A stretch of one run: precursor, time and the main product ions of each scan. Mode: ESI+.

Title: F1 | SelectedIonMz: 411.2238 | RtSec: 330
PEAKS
102.053: 8
127.085: 18
129.063: 9
155.080: 26
167.078: 20
169.132: 100
170.134: 14
195.075: 39
196.079: 8
197.126: 54
213.086: 28
215.138: 95
216.141: 9
226.157: 10
241.080: 25
254.151: 14
272.160: 26
310.212: 15
338.132: 31
339.235: 8
367.232: 42
409.207: 16

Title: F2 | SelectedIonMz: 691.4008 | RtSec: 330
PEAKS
183.148: 22
186.121: 24
199.108: 28
215.139: 88
216.140: 22
227.102: 53
229.117: 41
244.129: 72
245.112: 24
272.158: 33
340.147: 40
342.179: 43
344.179: 100
383.194: 36
393.251: 29
411.188: 84
421.245: 23
455.262: 35
472.293: 27
478.269: 33
583.321: 92
584.324: 45

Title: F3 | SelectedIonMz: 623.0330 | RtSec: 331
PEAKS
287.950: 4
289.945: 6
329.959: 4
331.953: 9
333.949: 6
351.961: 7
353.953: 4
373.963: 5
393.972: 25
395.970: 4
413.978: 15
415.971: 13
455.988: 16
457.987: 6
475.995: 18
477.992: 30
478.990: 5
540.005: 100
541.008: 10
558.017: 30
559.017: 5
623.032: 100

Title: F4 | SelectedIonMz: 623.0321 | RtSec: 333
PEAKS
125.989: 4
287.947: 4
289.939: 4
291.941: 4
329.957: 5
331.956: 8
333.946: 5
351.960: 9
353.957: 6
373.965: 6
393.970: 20
413.978: 9
415.969: 15
455.985: 15
457.986: 6
475.993: 18
477.989: 36
478.994: 6
540.005: 94
541.010: 15
558.017: 31
623.033: 100

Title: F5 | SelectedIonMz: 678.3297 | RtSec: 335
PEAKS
148.074: 5
167.082: 7
185.089: 6
199.071: 21
212.103: 25
227.104: 5
229.154: 100
230.110: 5
230.158: 20
244.128: 19
245.114: 18
270.107: 12
326.201: 6
367.160: 6
436.182: 10
440.251: 26
441.246: 8
498.195: 6
516.204: 11
534.220: 25
535.222: 12
647.301: 12

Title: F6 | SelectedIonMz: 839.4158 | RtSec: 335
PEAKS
155.080: 14
169.133: 8
229.156: 9
230.117: 11
245.111: 11
247.126: 6
256.128: 7
260.122: 8
284.124: 100
285.125: 14
369.212: 27
370.210: 7
397.206: 70
398.209: 13
468.275: 9
480.213: 12
496.278: 34
497.281: 7
583.319: 6
584.329: 6
643.331: 65
644.338: 27

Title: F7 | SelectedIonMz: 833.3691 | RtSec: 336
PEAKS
136.075: 12
157.096: 3
163.071: 3
185.091: 11
197.128: 4
225.124: 5
229.152: 4
242.109: 3
244.130: 2
245.117: 2
260.123: 100
261.128: 16
262.127: 3
340.149: 28
341.153: 6
383.190: 13
411.186: 41
412.189: 8
423.185: 4
546.260: 3
574.251: 8

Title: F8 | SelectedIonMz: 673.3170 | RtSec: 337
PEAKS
130.062: 5
134.043: 5
147.074: 16
169.135: 4
197.127: 12
211.146: 3
217.135: 3
225.123: 9
226.114: 4
227.103: 12
229.151: 5
231.097: 4
244.128: 100
245.134: 18
267.136: 29
268.135: 4
270.121: 5
299.097: 6
316.129: 11
317.128: 4
360.090: 5
396.158: 6

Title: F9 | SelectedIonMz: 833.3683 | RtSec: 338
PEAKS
136.075: 15
185.091: 11
197.125: 5
217.134: 3
225.123: 12
229.095: 5
229.154: 8
231.108: 4
242.111: 3
260.123: 100
261.127: 11
277.117: 4
326.199: 4
340.151: 41
341.152: 3
344.172: 3
383.191: 25
411.188: 48
412.196: 10
413.197: 3
423.189: 6
574.252: 9

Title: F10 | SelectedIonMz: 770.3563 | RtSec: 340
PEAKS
133.061: 3
197.127: 3
203.105: 3
213.087: 7
229.153: 2
230.113: 100
231.115: 10
244.128: 4
311.089: 3
312.189: 3
329.098: 26
329.183: 5
330.099: 7
340.148: 2
414.185: 6
442.182: 28
443.180: 4
541.252: 5

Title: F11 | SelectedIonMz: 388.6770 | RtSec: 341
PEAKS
106.048: 3
129.061: 3
136.075: 74
137.079: 6
159.076: 4
185.091: 10
187.070: 4
197.127: 100
198.129: 8
203.102: 95
204.104: 7
225.123: 40
226.130: 4
229.117: 4
230.112: 3
231.114: 3
257.109: 4
294.145: 3
312.157: 3
340.150: 41
341.154: 7
348.153: 3

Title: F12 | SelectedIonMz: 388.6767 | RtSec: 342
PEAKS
106.050: 5
129.065: 3
136.074: 70
137.078: 6
141.063: 3
159.075: 6
185.093: 9
187.070: 5
197.127: 92
198.130: 11
203.102: 100
204.106: 8
207.110: 4
225.122: 44
226.124: 5
229.117: 5
312.152: 4
340.150: 57
341.153: 9
365.180: 3
366.167: 5
383.191: 4

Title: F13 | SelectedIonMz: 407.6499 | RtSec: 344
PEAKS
102.053: 11
116.067: 10
136.074: 15
187.110: 9
197.128: 100
198.129: 27
203.101: 10
204.140: 22
224.081: 10
225.127: 17
231.115: 13
238.081: 9
247.085: 18
317.082: 12
324.123: 12
341.127: 9
342.135: 27
358.071: 13
364.132: 14
388.074: 10
406.129: 16
407.652: 19

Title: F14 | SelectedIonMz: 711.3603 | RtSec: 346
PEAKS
212.138: 10
226.115: 12
229.154: 20
230.115: 17
230.160: 6
245.120: 9
278.151: 9
323.169: 21
331.159: 28
332.164: 7
411.193: 6
419.228: 9
428.214: 100
429.215: 20
430.228: 8
526.268: 9
575.277: 9
599.322: 13
673.339: 14
674.345: 7
698.383: 15
709.312: 15

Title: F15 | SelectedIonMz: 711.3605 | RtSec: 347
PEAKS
195.111: 12
212.137: 9
226.120: 19
229.157: 18
230.114: 16
245.114: 9
278.151: 12
296.159: 11
323.170: 22
331.162: 33
411.192: 12
428.213: 100
429.217: 27
430.217: 9
526.263: 10
575.283: 9
599.322: 15
617.325: 13
673.336: 24
674.339: 10
698.389: 18
709.318: 28

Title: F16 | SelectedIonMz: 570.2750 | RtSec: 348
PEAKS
120.077: 5
130.057: 5
133.058: 8
136.077: 5
155.080: 10
187.108: 8
195.074: 6
198.082: 8
201.120: 16
213.086: 21
214.103: 7
227.177: 6
229.155: 27
230.112: 100
231.112: 6
245.125: 5
271.129: 8
284.127: 10
397.211: 9
403.144: 6
567.230: 5
568.253: 10

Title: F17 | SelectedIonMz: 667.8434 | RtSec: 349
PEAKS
120.081: 10
147.076: 12
181.098: 7
195.116: 6
209.087: 7
213.132: 6
217.130: 10
229.154: 7
230.112: 9
244.127: 62
245.113: 6
278.150: 10
296.159: 6
324.155: 9
341.180: 100
342.186: 21
391.232: 8
526.268: 6
599.314: 8
622.028: 11
645.344: 6
665.312: 7

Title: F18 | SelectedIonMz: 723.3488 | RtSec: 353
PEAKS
120.079: 6
171.077: 6
195.078: 6
212.102: 29
229.154: 100
230.113: 15
230.157: 15
244.126: 6
245.113: 8
280.203: 11
289.105: 11
332.146: 6
343.194: 8
360.141: 16
379.196: 7
439.290: 29
440.248: 31
441.250: 6
534.214: 15
647.296: 9
720.363: 9
721.374: 6

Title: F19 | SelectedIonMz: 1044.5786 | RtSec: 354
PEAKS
148.062: 8
204.082: 13
228.107: 8
229.150: 14
230.112: 7
244.122: 10
245.112: 100
246.115: 20
274.091: 63
275.089: 11
292.104: 14
342.184: 8
344.180: 38
355.161: 10
373.175: 19
440.248: 11
583.327: 38
584.332: 21
810.409: 9
827.439: 32
828.436: 17
926.489: 13

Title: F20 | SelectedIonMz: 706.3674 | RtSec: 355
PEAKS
183.148: 8
213.088: 4
229.152: 7
230.113: 100
231.115: 14
245.120: 6
252.135: 7
294.144: 5
312.154: 13
337.222: 19
338.227: 6
365.216: 31
366.216: 4
383.226: 27
384.232: 6
411.223: 35
412.226: 8
574.285: 9
575.289: 5
594.325: 14
595.333: 5
609.343: 10

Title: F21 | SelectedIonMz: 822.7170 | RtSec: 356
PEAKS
121.027: 5
126.054: 7
138.051: 5
167.032: 13
186.073: 9
196.066: 5
204.086: 18
215.137: 6
229.152: 26
230.113: 7
256.081: 10
274.092: 100
275.091: 9
292.100: 27
341.180: 5
360.192: 13
383.227: 29
384.230: 7
385.235: 6
495.178: 6
627.353: 6
790.414: 7

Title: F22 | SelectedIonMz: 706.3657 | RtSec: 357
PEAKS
120.079: 12
127.088: 14
136.069: 10
183.152: 14
203.102: 10
229.150: 13
230.112: 100
231.116: 23
245.116: 18
312.152: 12
337.221: 20
365.220: 18
383.225: 16
399.208: 13
411.229: 30
412.182: 10
574.294: 12
594.325: 11
609.338: 11
610.355: 11
644.013: 13
704.326: 10

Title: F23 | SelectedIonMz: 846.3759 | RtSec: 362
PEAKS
216.097: 24
217.109: 13
227.102: 26
229.156: 23
230.112: 13
234.109: 48
245.112: 55
274.087: 14
324.152: 18
326.171: 16
551.283: 13
573.289: 14
577.269: 18
594.176: 14
595.272: 39
665.250: 16
670.342: 100
671.339: 41
675.236: 25
693.258: 34
709.363: 14
757.370: 32

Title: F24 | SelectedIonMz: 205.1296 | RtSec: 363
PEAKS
112.110: 5
118.065: 25
119.064: 7
130.063: 14
131.069: 10
132.081: 5
144.042: 9
158.123: 6
159.089: 12
163.031: 12
165.005: 5
185.015: 5
186.051: 5
188.042: 13
189.073: 8
203.063: 100

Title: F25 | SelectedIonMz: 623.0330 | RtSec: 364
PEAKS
289.946: 3
290.923: 5
291.937: 4
311.947: 3
331.952: 8
333.951: 4
351.958: 6
353.951: 4
354.940: 4
393.971: 21
411.983: 4
413.976: 11
415.973: 11
455.987: 17
457.983: 4
475.993: 21
477.988: 35
478.980: 4
540.007: 83
541.007: 13
558.017: 28
623.032: 100

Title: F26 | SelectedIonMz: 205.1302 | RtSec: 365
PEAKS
112.114: 6
118.059: 6
131.072: 5
132.071: 5
135.089: 5
136.024: 5
136.981: 5
144.078: 8
164.037: 7
170.058: 16
170.086: 10
178.049: 8
188.039: 24
190.040: 6
201.994: 6
203.063: 100

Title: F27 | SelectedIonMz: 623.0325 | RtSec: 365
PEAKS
269.935: 5
287.944: 4
289.945: 6
291.935: 4
311.954: 4
331.954: 12
333.951: 4
351.959: 7
353.956: 5
373.962: 4
393.970: 22
413.975: 12
415.973: 14
455.986: 13
475.994: 20
477.990: 34
478.992: 6
540.006: 89
541.009: 10
558.019: 27
559.018: 5
623.032: 100

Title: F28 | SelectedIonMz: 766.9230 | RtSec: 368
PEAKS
169.131: 14
187.108: 12
227.103: 32
229.152: 24
244.119: 12
245.113: 15
296.190: 12
310.136: 26
342.184: 15
344.181: 100
345.180: 12
381.214: 25
382.210: 13
409.207: 91
455.263: 17
480.283: 25
508.272: 67
509.282: 21
583.324: 53
584.329: 36
607.345: 25
608.347: 14

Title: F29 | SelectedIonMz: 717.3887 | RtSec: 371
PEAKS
169.131: 9
186.124: 11
197.128: 11
213.082: 12
229.152: 29
245.077: 56
245.111: 100
246.085: 12
246.112: 12
342.125: 14
342.181: 14
356.109: 13
381.212: 12
409.209: 35
411.193: 10
455.266: 16
457.159: 48
480.290: 13
508.277: 44
583.326: 35
584.320: 17
586.203: 20

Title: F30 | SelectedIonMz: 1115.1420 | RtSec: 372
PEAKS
186.075: 12
204.089: 14
213.128: 7
227.102: 14
229.155: 11
230.114: 9
245.113: 15
274.097: 15
292.105: 14
344.180: 100
345.184: 17
472.241: 16
583.330: 25
584.324: 12
585.334: 7
638.341: 11
770.302: 7
923.421: 7
926.499: 42
927.495: 11
928.519: 10
1032.614: 7

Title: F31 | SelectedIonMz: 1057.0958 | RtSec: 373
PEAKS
215.135: 4
229.154: 7
230.112: 6
244.130: 4
245.112: 100
246.116: 14
274.092: 9
344.176: 6
344.199: 5
373.171: 12
472.283: 6
486.257: 5
499.196: 5
583.326: 37
584.329: 17
823.441: 6
827.432: 33
828.429: 13
892.496: 5
926.515: 12
1055.459: 5
1055.546: 5

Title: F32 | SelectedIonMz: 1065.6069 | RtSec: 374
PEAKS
204.084: 10
230.108: 6
244.126: 5
245.113: 100
246.113: 9
260.118: 5
274.086: 11
292.103: 5
329.187: 5
355.167: 7
356.160: 7
360.188: 6
373.171: 5
440.246: 6
583.326: 22
584.335: 14
657.232: 4
827.429: 29
828.429: 19
892.516: 4
926.495: 6
981.448: 5

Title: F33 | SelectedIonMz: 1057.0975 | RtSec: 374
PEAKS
186.078: 7
229.157: 6
230.108: 12
245.112: 100
246.115: 17
274.086: 22
275.093: 6
308.197: 7
326.201: 8
360.194: 11
373.171: 18
486.254: 6
524.198: 6
583.321: 24
584.327: 16
772.431: 7
827.436: 29
828.421: 19
977.582: 7
1032.608: 6
1032.649: 7
1054.447: 6

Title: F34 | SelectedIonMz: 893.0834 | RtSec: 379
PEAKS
126.053: 6
167.031: 8
186.076: 16
197.047: 11
204.086: 37
215.053: 6
229.155: 11
230.113: 61
232.087: 6
245.112: 10
256.085: 10
274.091: 100
275.097: 6
292.099: 36
344.181: 11
495.176: 7
496.189: 6
583.313: 7
728.391: 6
838.453: 11
839.458: 6
891.361: 14

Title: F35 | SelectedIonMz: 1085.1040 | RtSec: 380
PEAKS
227.103: 13
229.153: 5
230.111: 9
245.118: 5
341.185: 6
343.181: 5
344.181: 100
345.182: 32
409.251: 7
519.296: 4
537.311: 7
583.325: 20
584.324: 10
585.325: 5
638.358: 11
848.452: 10
849.449: 5
926.504: 23
927.496: 14
928.508: 5
1032.600: 10
1033.627: 5

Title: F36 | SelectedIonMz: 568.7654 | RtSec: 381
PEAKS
120.076: 8
127.086: 8
141.105: 10
155.080: 10
169.098: 14
186.123: 100
187.126: 10
201.123: 39
214.118: 19
229.154: 10
230.115: 8
231.105: 7
284.123: 61
300.156: 7
312.154: 24
330.171: 9
369.208: 13
370.215: 8
397.207: 27
428.138: 7
429.233: 8
496.273: 9

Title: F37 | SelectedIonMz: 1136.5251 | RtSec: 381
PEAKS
215.139: 12
244.120: 13
274.092: 12
284.121: 46
331.160: 14
344.181: 17
369.206: 12
397.205: 52
496.269: 20
610.312: 30
625.313: 17
709.385: 31
710.390: 15
825.439: 46
826.439: 35
827.453: 12
838.423: 16
923.415: 100
924.415: 28
1038.547: 21
1039.565: 24
1136.526: 97

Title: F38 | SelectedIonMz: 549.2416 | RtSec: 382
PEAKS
101.072: 10
183.148: 10
195.074: 11
198.084: 10
209.094: 10
213.089: 24
229.155: 100
240.099: 10
241.080: 29
244.094: 23
258.101: 18
310.104: 9
351.125: 10
355.127: 16
356.112: 9
369.140: 29
372.147: 13
386.165: 10
466.168: 8
467.119: 10
484.169: 10
501.175: 10

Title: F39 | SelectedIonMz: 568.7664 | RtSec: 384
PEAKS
141.100: 11
155.079: 11
155.116: 5
169.096: 14
186.122: 100
187.125: 8
201.122: 32
214.117: 21
229.116: 6
256.129: 6
266.152: 10
284.124: 53
285.125: 9
299.098: 5
300.157: 5
312.155: 30
330.168: 11
369.212: 22
397.207: 34
398.212: 8
429.234: 8
496.277: 15

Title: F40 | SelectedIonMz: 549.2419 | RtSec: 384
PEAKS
147.073: 5
183.149: 6
195.078: 9
213.088: 10
223.074: 7
227.068: 7
229.153: 100
230.158: 17
231.161: 6
240.098: 15
241.082: 14
244.090: 26
258.109: 18
327.134: 7
337.116: 6
354.140: 5
356.106: 8
369.141: 13
438.157: 5
449.125: 5
484.168: 7
501.190: 10

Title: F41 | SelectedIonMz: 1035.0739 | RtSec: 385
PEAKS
229.152: 8
245.113: 100
246.114: 9
308.200: 7
373.172: 14
428.215: 6
440.246: 5
455.268: 6
519.291: 5
537.296: 7
576.306: 5
583.319: 26
584.335: 7
594.320: 8
638.354: 13
823.418: 12
824.415: 6
827.439: 28
828.431: 18
848.442: 12
926.502: 7
1032.611: 8

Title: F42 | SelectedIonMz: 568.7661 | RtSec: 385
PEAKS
127.085: 7
141.101: 13
155.079: 13
169.096: 12
186.122: 100
187.126: 11
201.122: 35
214.118: 22
256.128: 8
266.149: 7
284.123: 71
285.126: 9
299.098: 6
300.153: 8
312.155: 26
330.164: 10
369.211: 17
397.206: 37
398.210: 9
429.237: 10
468.280: 7
496.277: 14

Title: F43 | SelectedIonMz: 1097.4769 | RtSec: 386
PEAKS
229.156: 45
244.093: 15
244.128: 15
245.114: 16
339.199: 26
340.197: 17
355.124: 19
357.212: 42
369.139: 40
372.143: 19
373.132: 24
484.173: 29
486.258: 23
501.195: 42
502.202: 17
612.224: 100
613.227: 30
629.255: 25
741.266: 61
742.272: 29
869.325: 74
870.331: 41

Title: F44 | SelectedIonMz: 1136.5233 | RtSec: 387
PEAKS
284.121: 26
369.210: 9
397.207: 53
398.208: 9
496.275: 33
497.278: 8
527.211: 9
610.316: 22
611.324: 10
625.316: 17
640.300: 9
709.391: 25
710.389: 14
825.438: 61
826.436: 27
838.421: 8
923.411: 100
924.412: 40
925.417: 12
1038.552: 20
1039.553: 12
1136.522: 99

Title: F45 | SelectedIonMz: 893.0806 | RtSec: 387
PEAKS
126.057: 5
186.076: 8
204.085: 39
215.055: 6
229.151: 8
230.112: 62
231.115: 6
245.110: 5
256.076: 9
274.091: 100
275.094: 17
292.101: 34
293.105: 9
344.180: 13
365.211: 4
495.179: 7
594.319: 7
595.318: 8
609.343: 4
653.351: 5
728.403: 5
838.446: 7

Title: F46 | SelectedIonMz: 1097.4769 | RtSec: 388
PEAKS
229.154: 84
230.113: 22
244.091: 25
344.186: 21
357.210: 71
368.153: 17
369.138: 60
372.148: 24
373.132: 22
484.166: 22
485.168: 17
486.256: 36
501.191: 95
612.225: 100
613.230: 41
629.282: 21
741.275: 87
742.269: 25
758.294: 28
851.323: 18
869.325: 99
870.317: 23

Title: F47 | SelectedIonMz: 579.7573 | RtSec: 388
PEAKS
127.086: 5
141.099: 16
155.089: 4
169.095: 8
173.124: 6
183.146: 4
186.122: 100
187.125: 22
201.122: 24
214.117: 31
215.121: 4
215.137: 4
266.144: 9
284.124: 40
285.125: 8
312.152: 17
330.169: 6
369.207: 9
397.206: 14
428.154: 5
468.269: 4
496.285: 5

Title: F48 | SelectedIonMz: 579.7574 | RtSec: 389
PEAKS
127.087: 10
141.103: 7
155.079: 7
169.097: 7
186.122: 100
187.127: 7
201.121: 19
214.116: 27
229.153: 7
236.103: 4
244.128: 4
284.122: 24
299.098: 7
312.154: 12
313.160: 5
330.168: 5
369.212: 7
397.207: 23
398.210: 5
399.214: 4
429.233: 5
496.273: 6

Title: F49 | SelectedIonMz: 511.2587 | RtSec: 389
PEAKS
116.068: 9
120.079: 5
130.063: 14
167.080: 5
187.108: 4
195.072: 3
203.105: 3
224.146: 3
227.117: 100
228.116: 8
229.154: 10
238.120: 3
245.115: 4
255.112: 60
256.116: 15
266.147: 4
281.141: 4
283.105: 18
283.127: 14
284.133: 3
378.165: 3
397.153: 3

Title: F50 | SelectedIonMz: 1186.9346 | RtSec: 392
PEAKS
168.060: 7
204.086: 57
226.075: 7
227.111: 7
274.047: 8
274.092: 100
275.092: 10
292.102: 50
293.105: 13
344.183: 86
345.187: 25
366.142: 29
495.186: 27
583.319: 26
618.287: 9
635.351: 11
653.362: 35
654.368: 15
657.240: 15
926.503: 23
927.509: 11
1026.558: 8

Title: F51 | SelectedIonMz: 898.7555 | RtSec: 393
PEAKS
186.074: 23
197.042: 13
204.084: 29
214.077: 8
229.152: 33
230.114: 52
244.133: 9
245.116: 10
256.080: 9
263.138: 9
274.092: 100
275.095: 19
276.109: 8
279.137: 8
292.101: 43
296.192: 7
314.081: 9
336.145: 9
344.180: 9
440.248: 13
472.232: 9
495.186: 9

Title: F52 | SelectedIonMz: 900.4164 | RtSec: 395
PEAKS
121.027: 9
186.068: 10
201.118: 8
204.085: 42
213.083: 11
215.139: 9
229.151: 22
230.114: 100
231.115: 16
245.112: 11
256.080: 10
274.089: 99
275.098: 17
276.121: 10
292.103: 69
314.180: 9
332.151: 8
344.173: 13
440.246: 13
454.158: 10
495.182: 10
897.376: 10

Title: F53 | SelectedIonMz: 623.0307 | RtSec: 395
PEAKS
211.143: 5
273.134: 7
274.932: 5
287.948: 5
289.944: 8
290.930: 6
309.951: 5
331.958: 9
333.949: 6
351.958: 7
393.968: 19
395.968: 5
413.975: 11
415.976: 9
455.987: 19
475.992: 24
477.988: 35
478.987: 5
540.006: 93
541.007: 11
558.015: 31
623.034: 100

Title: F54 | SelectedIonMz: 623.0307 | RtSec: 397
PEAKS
229.157: 5
289.940: 7
291.940: 6
292.922: 5
331.953: 12
333.950: 5
351.960: 11
393.970: 20
394.973: 5
395.965: 5
413.976: 15
415.971: 12
455.988: 21
457.981: 8
475.989: 26
477.991: 33
478.986: 7
540.007: 93
541.007: 12
558.017: 29
559.019: 5
623.031: 100

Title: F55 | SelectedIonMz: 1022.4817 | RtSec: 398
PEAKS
197.125: 9
201.123: 10
204.087: 9
229.155: 13
245.111: 20
274.087: 20
284.119: 16
383.191: 20
397.203: 15
399.222: 10
468.288: 18
469.284: 10
496.277: 56
497.287: 11
595.349: 25
596.347: 10
724.389: 17
725.381: 9
924.501: 52
925.504: 23
926.502: 9
1022.482: 100

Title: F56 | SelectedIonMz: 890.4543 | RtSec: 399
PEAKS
167.028: 6
179.031: 5
186.079: 7
197.044: 7
204.084: 29
215.055: 8
227.103: 5
229.125: 5
229.151: 6
230.112: 52
244.129: 7
256.078: 7
274.091: 100
275.095: 11
292.101: 42
293.105: 7
344.180: 13
383.227: 5
495.179: 9
594.331: 6
728.391: 12
838.462: 6

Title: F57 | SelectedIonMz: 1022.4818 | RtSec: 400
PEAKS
169.133: 13
197.128: 16
245.111: 21
274.098: 15
284.125: 19
312.157: 13
383.190: 39
384.199: 12
397.209: 37
468.285: 27
496.275: 84
497.276: 21
567.351: 22
595.345: 48
596.361: 12
724.391: 12
825.442: 10
906.489: 9
924.497: 46
925.514: 26
926.501: 10
1022.484: 100

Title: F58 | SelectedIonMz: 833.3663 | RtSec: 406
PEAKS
120.079: 8
136.074: 10
159.075: 8
183.142: 8
185.087: 8
215.133: 8
225.123: 7
226.126: 7
229.147: 10
230.114: 16
244.128: 18
245.107: 17
246.124: 7
260.124: 100
261.125: 6
340.144: 8
383.194: 17
411.189: 41
412.188: 11
423.190: 9
546.253: 10
574.257: 13

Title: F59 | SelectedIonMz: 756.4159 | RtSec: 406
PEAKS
147.110: 13
176.037: 49
200.103: 19
201.121: 35
219.076: 13
227.104: 32
229.062: 12
229.117: 28
229.153: 17
230.117: 23
244.089: 22
244.126: 15
247.074: 37
264.095: 16
267.134: 36
315.131: 16
344.179: 100
345.183: 24
357.122: 23
375.140: 16
472.148: 12
490.158: 27

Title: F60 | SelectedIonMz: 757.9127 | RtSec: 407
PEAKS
129.102: 10
176.037: 34
199.111: 8
200.104: 11
201.119: 17
219.078: 17
227.102: 35
229.116: 23
229.154: 18
244.090: 14
245.108: 9
247.076: 33
264.101: 27
267.134: 41
284.159: 13
311.134: 9
344.179: 100
345.184: 21
375.132: 17
472.143: 12
490.161: 35
603.246: 9

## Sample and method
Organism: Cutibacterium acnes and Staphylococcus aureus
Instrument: maXis
Preparation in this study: Supernatant adsorbed on XAD16 resin (4 h shaking), eluted with methanol, freeze-dried, resuspended; UPLC C18 (Kinetex 50x2.1 mm), maXis Q-TOF, ESI positive.
Method: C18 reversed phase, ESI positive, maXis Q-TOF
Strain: KPA171202 and JE2
Setting: anaerobic culture
Medium: BHI liquid medium
Treatment: coculture
Material: culture supernatant XAD16 extract
Study: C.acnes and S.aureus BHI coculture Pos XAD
